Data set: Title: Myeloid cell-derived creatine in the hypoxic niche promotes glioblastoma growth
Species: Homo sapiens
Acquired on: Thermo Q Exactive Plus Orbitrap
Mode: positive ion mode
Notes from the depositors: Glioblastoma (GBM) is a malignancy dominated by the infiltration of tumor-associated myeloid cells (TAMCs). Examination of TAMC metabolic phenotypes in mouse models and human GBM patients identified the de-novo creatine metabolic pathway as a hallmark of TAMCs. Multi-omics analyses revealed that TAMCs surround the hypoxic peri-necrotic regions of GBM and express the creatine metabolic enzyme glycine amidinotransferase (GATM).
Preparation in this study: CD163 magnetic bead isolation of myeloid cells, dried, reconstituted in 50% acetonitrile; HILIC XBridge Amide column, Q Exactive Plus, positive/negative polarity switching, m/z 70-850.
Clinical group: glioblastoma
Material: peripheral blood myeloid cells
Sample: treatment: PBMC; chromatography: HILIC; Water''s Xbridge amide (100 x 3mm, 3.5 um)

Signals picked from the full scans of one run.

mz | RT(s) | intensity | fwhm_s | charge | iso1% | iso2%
387.1798 | 854 | 1.5e4 | 75 | - | - | -
422.9046 | 854 | 1.5e4 | 24 | - | - | -
173.0784 | 854 | 1.3e4 | 24 | - | - | -
133.0761 | 856 | 1.5e4 | 58 | - | - | -
83.0400 | 856 | 1.1e4 | 16 | - | - | -
280.2118 | 856 | 9.8e3 | 30 | - | - | -
190.1073 | 858 | 1.3e4 | 30 | - | - | -
356.8755 | 858 | 1.2e4 | 48 | - | - | -
87.0998 | 858 | 1.2e4 | 14 | - | - | -
368.7871 | 858 | 1.0e4 | 14 | - | - | -
89.0708 | 860 | 2.6e4 | 16 | - | - | -
93.0447 | 860 | 1.5e4 | 28 | - | - | -
176.0917 | 860 | 1.5e4 | 91 | - | - | -
151.0616 | 860 | 1.3e4 | 20 | - | - | -
179.0917 | 860 | 1.1e4 | 12 | - | - | -
87.0553 | 862 | 2.0e4 | 221 | - | - | -
215.1577 | 862 | 1.7e4 | 36 | - | - | -
134.0713 | 862 | 1.7e4 | 46 | - | - | -
301.2048 | 862 | 1.7e4 | 42 | - | - | -
118.1227 | 862 | 1.6e4 | 42 | - | - | -
86.0712 | 862 | 1.3e4 | 68 | - | - | -
156.1131 | 864 | 2.2e4 | 129 | - | - | -
139.0502 | 864 | 2.1e4 | 89 | - | - | -
146.9803 | 864 | 1.2e4 | 14 | - | - | -
97.0396 | 864 | 1.2e4 | 22 | - | - | -
216.1957 | 864 | 1.1e4 | 22 | - | - | -
502.0025 | 866 | 1.5e5 | 24 | - | - | -
81.0436 | 866 | 5.0e4 | 18 | - | - | -
83.0630 | 866 | 4.1e4 | 38 | - | - | -
160.9200 | 866 | 3.4e4 | 201 | - | - | -
208.0750 | 866 | 1.5e4 | 83 | - | - | -
613.1583 | 868 | 2.3e5 | 10 | 1 | 24 | 10
506.9574 | 868 | 3.0e4 | 20 | - | - | -
635.1401 | 868 | 2.4e4 | 8 | - | - | -
522.9312 | 868 | 2.3e4 | 30 | - | - | -
164.0819 | 868 | 1.6e4 | 117 | - | - | -
147.9981 | 868 | 1.6e4 | 40 | - | - | -
365.1570 | 868 | 1.4e4 | 20 | - | - | -
77.0710 | 870 | 9.3e4 | 26 | - | - | -
83.0577 | 870 | 5.4e4 | 42 | - | - | -
847.0222 | 870 | 3.7e4 | 14 | - | - | -
83.0640 | 870 | 2.5e4 | 12 | - | - | -
484.9754 | 870 | 2.4e4 | 30 | - | - | -
374.3626 | 870 | 2.0e4 | 113 | - | - | -
132.0968 | 870 | 2.0e4 | 155 | - | - | -
154.0973 | 870 | 1.6e4 | 40 | - | - | -
204.0866 | 870 | 1.3e4 | 72 | - | - | -
168.1131 | 870 | 1.3e4 | 20 | - | - | -
151.1230 | 870 | 1.3e4 | 12 | - | - | -
254.8363 | 870 | 1.0e4 | 10 | - | - | -
313.8903 | 872 | 2.3e4 | 153 | - | - | -
503.0051 | 872 | 1.6e4 | 20 | - | - | -
62.9819 | 872 | 1.4e4 | 18 | - | - | -
112.0757 | 872 | 1.4e4 | 32 | - | - | -
226.0728 | 872 | 1.2e4 | 18 | - | - | -
129.0739 | 872 | 1.0e4 | 16 | - | - | -
846.8231 | 874 | 5.1e4 | 8 | - | - | -
171.1855 | 874 | 2.4e4 | 46 | - | - | -
298.1860 | 874 | 1.5e4 | 12 | - | - | -
124.0393 | 874 | 1.4e4 | 95 | - | - | -
134.1061 | 874 | 1.4e4 | 20 | - | - | -
180.1019 | 874 | 1.3e4 | 18 | - | - | -
304.2482 | 874 | 1.3e4 | 38 | - | - | -
175.1079 | 874 | 1.3e4 | 28 | - | - | -
414.8137 | 876 | 3.7e4 | 107 | - | - | -
316.8654 | 876 | 2.7e4 | 26 | - | - | -
80.0369 | 876 | 1.6e4 | 85 | - | - | -
528.7637 | 876 | 1.6e4 | 34 | - | - | -
190.1074 | 876 | 1.5e4 | 24 | - | - | -
207.0782 | 876 | 1.5e4 | 10 | - | - | -
372.3468 | 878 | 1.9e4 | 81 | - | - | -
151.0616 | 878 | 1.7e4 | 12 | - | - | -
354.8662 | 878 | 1.6e4 | 58 | - | - | -
310.0867 | 878 | 1.3e4 | 22 | - | - | -
458.3467 | 878 | 1.1e4 | 12 | - | - | -
176.8940 | 880 | 4.5e4 | 316 | - | - | -
186.9954 | 880 | 2.0e4 | 24 | - | - | -
227.0696 | 880 | 1.5e4 | 38 | - | - | -
259.9609 | 882 | 2.6e4 | 165 | - | - | -
214.1801 | 882 | 1.4e4 | 56 | - | - | -
194.1287 | 884 | 1.6e4 | 83 | - | - | -
151.1230 | 884 | 1.4e4 | 20 | - | - | -
436.3188 | 884 | 1.3e4 | 10 | - | - | -
310.0972 | 884 | 1.3e4 | 32 | - | - | -
89.0709 | 886 | 3.0e4 | 38 | - | - | -
154.0935 | 886 | 1.6e4 | 40 | - | - | -
75.0634 | 886 | 1.3e4 | 16 | - | - | -
161.0920 | 886 | 1.3e4 | 38 | - | - | -
176.1394 | 886 | 1.1e4 | 12 | - | - | -
297.9163 | 888 | 2.8e4 | 87 | - | - | -
189.1232 | 888 | 1.8e4 | 12 | - | - | -
174.1489 | 888 | 1.6e4 | 18 | - | - | -
405.2097 | 888 | 1.6e4 | 20 | - | - | -
215.1576 | 888 | 1.5e4 | 64 | - | - | -
132.0849 | 888 | 1.4e4 | 52 | - | - | -
341.2178 | 888 | 1.3e4 | 56 | - | - | -
197.1284 | 888 | 1.1e4 | 40 | - | - | -
306.2637 | 890 | 1.5e4 | 72 | - | - | -
457.3036 | 890 | 1.5e4 | 34 | - | - | -
286.2376 | 890 | 1.0e4 | 16 | - | - | -
176.1159 | 890 | 1.0e4 | 10 | - | - | -
117.1134 | 892 | 2.2e5 | 48 | - | - | -
132.0768 | 892 | 1.8e4 | 18 | - | - | -
312.8268 | 892 | 1.1e4 | 24 | - | - | -
133.0971 | 894 | 1.2e5 | 28 | - | - | -
430.7876 | 894 | 3.6e4 | 54 | - | - | -
258.2792 | 894 | 1.4e4 | 26 | - | - | -
174.1601 | 894 | 1.0e4 | 16 | - | - | -
260.1969 | 896 | 3.4e4 | 14 | - | - | -
204.1230 | 898 | 7.7e4 | 12 | - | - | -
445.2331 | 898 | 5.2e4 | 20 | - | - | -
200.2373 | 898 | 1.8e4 | 32 | - | - | -
248.1857 | 898 | 1.6e4 | 36 | - | - | -
62.9819 | 898 | 1.5e4 | 26 | - | - | -
170.0811 | 898 | 1.5e4 | 44 | - | - | -
140.0706 | 898 | 1.5e4 | 18 | - | - | -
200.1111 | 898 | 1.4e4 | 40 | - | - | -
294.8546 | 900 | 1.3e5 | 245 | - | - | -
483.9915 | 900 | 5.2e4 | 34 | - | - | -
118.1226 | 900 | 1.5e4 | 32 | - | - | -
171.0764 | 900 | 1.4e4 | 12 | - | - | -
106.0512 | 900 | 1.3e4 | 62 | - | - | -
102.0742 | 900 | 1.2e4 | 12 | - | - | -
74.0600 | 902 | 2.9e5 | 24 | - | - | -
332.8847 | 902 | 2.1e4 | 113 | - | - | -
564.3577 | 902 | 1.8e4 | 105 | - | - | -
328.1966 | 902 | 1.5e4 | 60 | - | - | -
278.9553 | 902 | 1.4e4 | 28 | - | - | -
436.3188 | 902 | 1.3e4 | 20 | - | - | -
168.1131 | 902 | 1.0e4 | 18 | - | - | -
180.1091 | 904 | 2.2e4 | 44 | - | - | -
185.1284 | 904 | 1.6e4 | 83 | - | - | -
356.8578 | 904 | 1.3e4 | 52 | - | - | -
229.1989 | 906 | 1.7e4 | 14 | - | - | -
146.0601 | 906 | 1.5e4 | 12 | - | - | -
147.1127 | 908 | 4.0e5 | 20 | 1 | 7 | -
321.1307 | 908 | 2.0e4 | 177 | - | - | -
163.0865 | 908 | 1.3e4 | 16 | - | - | -
89.0708 | 910 | 3.4e4 | 24 | - | - | -
332.8105 | 910 | 1.7e4 | 56 | - | - | -
146.9802 | 910 | 1.5e4 | 28 | - | - | -
294.9292 | 910 | 1.5e4 | 14 | - | - | -
286.2374 | 910 | 1.1e4 | 14 | - | - | -
91.0947 | 912 | 1.8e4 | 81 | - | - | -
150.1124 | 912 | 1.2e4 | 38 | - | - | -
367.0934 | 912 | 1.2e4 | 38 | - | - | -
74.0600 | 915 | 2.8e5 | 10 | - | - | -
131.0896 | 915 | 2.2e4 | 99 | - | - | -
433.2834 | 915 | 1.8e4 | 81 | - | - | -
87.0916 | 915 | 1.5e4 | 14 | - | - | -
216.1957 | 915 | 1.4e4 | 50 | - | - | -
96.9278 | 915 | 1.1e4 | 12 | - | - | -
300.8626 | 917 | 1.9e4 | 179 | - | - | -
123.9715 | 917 | 1.6e4 | 26 | - | - | -
133.0318 | 917 | 1.4e4 | 32 | - | - | -
170.8543 | 917 | 1.2e4 | 42 | - | - | -
190.1437 | 917 | 1.1e4 | 10 | - | - | -
117.1134 | 919 | 2.3e5 | 93 | 1 | 7 | -
523.9979 | 919 | 6.7e4 | 56 | - | - | -
288.2536 | 919 | 1.9e4 | 95 | - | - | -
183.1241 | 919 | 1.6e4 | 18 | - | - | -
201.1234 | 919 | 1.3e4 | 20 | - | - | -
138.9382 | 919 | 1.3e4 | 14 | - | - | -
162.0760 | 919 | 1.2e4 | 24 | - | - | -
215.2231 | 919 | 9.7e3 | 12 | - | - | -
134.0712 | 921 | 1.8e4 | 46 | - | - | -
208.1331 | 921 | 1.7e4 | 70 | - | - | -
346.0092 | 921 | 1.5e4 | 50 | - | - | -
374.3625 | 921 | 1.4e4 | 20 | - | - | -
266.1518 | 921 | 1.2e4 | 22 | - | - | -
151.0615 | 921 | 1.1e4 | 26 | - | - | -
83.0808 | 921 | 1.1e4 | 14 | - | - | -
207.0783 | 921 | 9.8e3 | 36 | - | - | -
77.0709 | 923 | 8.4e4 | 44 | - | - | -
185.0766 | 923 | 5.9e4 | 66 | - | - | -
294.9292 | 923 | 1.9e4 | 16 | - | - | -
541.0245 | 923 | 1.3e4 | 18 | - | - | -
354.8107 | 923 | 1.2e4 | 30 | - | - | -
173.0785 | 925 | 1.3e4 | 24 | - | - | -
304.0320 | 927 | 2.0e4 | 78 | - | - | -
85.0760 | 927 | 1.6e4 | 32 | - | - | -
137.0588 | 927 | 1.3e4 | 34 | - | - | -
166.0546 | 927 | 1.2e4 | 26 | - | - | -
396.8314 | 927 | 1.2e4 | 26 | - | - | -
222.0292 | 929 | 5.2e4 | 79 | - | - | -
146.0600 | 929 | 1.5e4 | 32 | - | - | -
214.8363 | 929 | 1.3e4 | 18 | - | - | -
77.0709 | 931 | 8.2e4 | 24 | - | - | -
206.0553 | 931 | 4.5e4 | 66 | - | - | -
123.1204 | 931 | 3.9e4 | 16 | - | - | -
75.0634 | 931 | 1.5e4 | 40 | - | - | -
332.8392 | 931 | 1.5e4 | 54 | - | - | -
296.8528 | 933 | 2.0e4 | 181 | - | - | -
100.0393 | 933 | 1.7e4 | 42 | - | - | -
372.3468 | 933 | 1.5e4 | 44 | - | - | -
596.4357 | 933 | 1.3e4 | 46 | - | - | -
133.0760 | 933 | 1.3e4 | 34 | - | - | -
171.0763 | 933 | 1.2e4 | 44 | - | - | -
245.0425 | 933 | 1.2e4 | 34 | - | - | -
387.1801 | 933 | 1.0e4 | 22 | - | - | -
